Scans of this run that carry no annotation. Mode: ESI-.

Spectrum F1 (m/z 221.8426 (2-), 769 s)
221.8426 : 100, 219.4869 : 2, 204.8836 : 1, 203.8759 : 1, 203.8323 : 3, 202.8872 : 1, 186.8738 : 1, 184.8771 : 1, 177.9130 : 1, 176.8369 : 5, 162.8387 : 22, 161.8941 : 1, 154.9924 : 1, 145.8991 : 1, 121.0286 : 1, 118.8987 : 1, 99.9249 : 1, 60.5729 : 1

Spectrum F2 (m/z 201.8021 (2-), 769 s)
219.8456 : 4, 215.3183 : 4, 201.8019 : 84, 166.8327 : 31, 164.8356 : 100, 160.8922 : 2, 159.8933 : 28, 158.8920 : 1, 141.8675 : 3

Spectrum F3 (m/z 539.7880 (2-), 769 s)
387.8636 : 22, 327.1465 : 20, 280.8706 : 47, 279.7299 : 21, 236.8801 : 35, 190.9282 : 29, 187.9412 : 48, 174.8782 : 29, 163.0775 : 23, 146.9379 : 100, 133.6822 : 21, 118.9428 : 25, 109.5960 : 22, 102.9478 : 51, 99.9253 : 25, 80.2840 : 21, 60.9390 : 45, 60.9356 : 35

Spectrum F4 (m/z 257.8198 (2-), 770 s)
257.8204 : 2, 221.8425 : 100, 219.8455 : 45, 203.8315 : 2, 60.9366 : 1

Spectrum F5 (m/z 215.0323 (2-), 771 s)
197.1186 : 7, 195.0069 : 7, 194.9877 : 33, 186.8978 : 4, 182.8593 : 32, 171.1030 : 4, 167.0089 : 4, 166.9926 : 22, 159.0420 : 7, 157.8624 : 33, 153.1288 : 6, 128.9953 : 10, 126.8807 : 9, 125.8724 : 100, 122.8940 : 5, 120.9221 : 4, 116.9950 : 3, 60.9367 : 8

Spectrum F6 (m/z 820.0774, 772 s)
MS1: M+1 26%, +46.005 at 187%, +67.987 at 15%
820.0803 : 100, 499.1393 : 20, 403.4388 : 19, 377.9757 : 20, 219.0899 : 66, 196.7716 : 21, 121.9252 : 21, 105.8734 : 19

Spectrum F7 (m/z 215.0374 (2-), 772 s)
207.4275 : 4, 197.1192 : 5, 195.0071 : 7, 194.9876 : 36, 186.8978 : 5, 182.8598 : 32, 171.1024 : 4, 170.8702 : 5, 166.9922 : 23, 159.0422 : 6, 157.8627 : 31, 128.9951 : 11, 126.8803 : 6, 125.8725 : 100, 122.8933 : 6, 116.9943 : 4, 60.9384 : 5, 60.9351 : 6

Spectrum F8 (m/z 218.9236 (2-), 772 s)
215.7546 : 48, 202.8878 : 8, 201.8345 : 19, 199.0185 : 8, 199.0005 : 32, 198.9833 : 25, 190.9920 : 13, 186.8873 : 8, 178.9925 : 21, 174.9891 : 42, 170.9868 : 24, 160.8416 : 100, 159.8936 : 11, 158.8922 : 13, 142.8971 : 9, 132.9900 : 10, 129.8666 : 11, 60.7777 : 7

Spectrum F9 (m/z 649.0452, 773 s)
649.0462 : 100, 629.0375 : 2, 580.0544 : 2, 435.0233 : 22, 392.3925 : 2, 387.0235 : 3, 367.0190 : 3, 347.0143 : 3, 345.2745 : 1, 338.0517 : 2, 301.7040 : 4, 213.0141 : 3, 197.1485 : 2, 136.1009 : 1, 60.9378 : 3

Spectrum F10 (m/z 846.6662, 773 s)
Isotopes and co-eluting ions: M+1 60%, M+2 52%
702.5862 : 74, 301.7071 : 56, 137.5450 : 37, 116.4068 : 32, 84.5689 : 32, 60.9375 : 100

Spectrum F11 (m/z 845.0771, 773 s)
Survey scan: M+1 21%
845.0720 : 100, 823.1805 : 40, 702.8502 : 57, 702.7169 : 50, 283.2649 : 42, 151.0162 : 37, 66.9615 : 33, 60.9390 : 52, 60.9360 : 66, 58.9814 : 31

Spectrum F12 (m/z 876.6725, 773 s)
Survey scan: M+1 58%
702.8438 : 72, 652.7477 : 42, 440.2650 : 37, 353.3456 : 54, 255.2342 : 97, 230.1283 : 38, 106.8503 : 35, 63.8918 : 33, 60.9384 : 40, 60.9352 : 100

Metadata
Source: Danio rerio
MS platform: Thermo Q Exactive HF-X Orbitrap
Genotype: tango2 mutant
Method: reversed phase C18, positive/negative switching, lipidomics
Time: 4 weeks
Material: muscle
Run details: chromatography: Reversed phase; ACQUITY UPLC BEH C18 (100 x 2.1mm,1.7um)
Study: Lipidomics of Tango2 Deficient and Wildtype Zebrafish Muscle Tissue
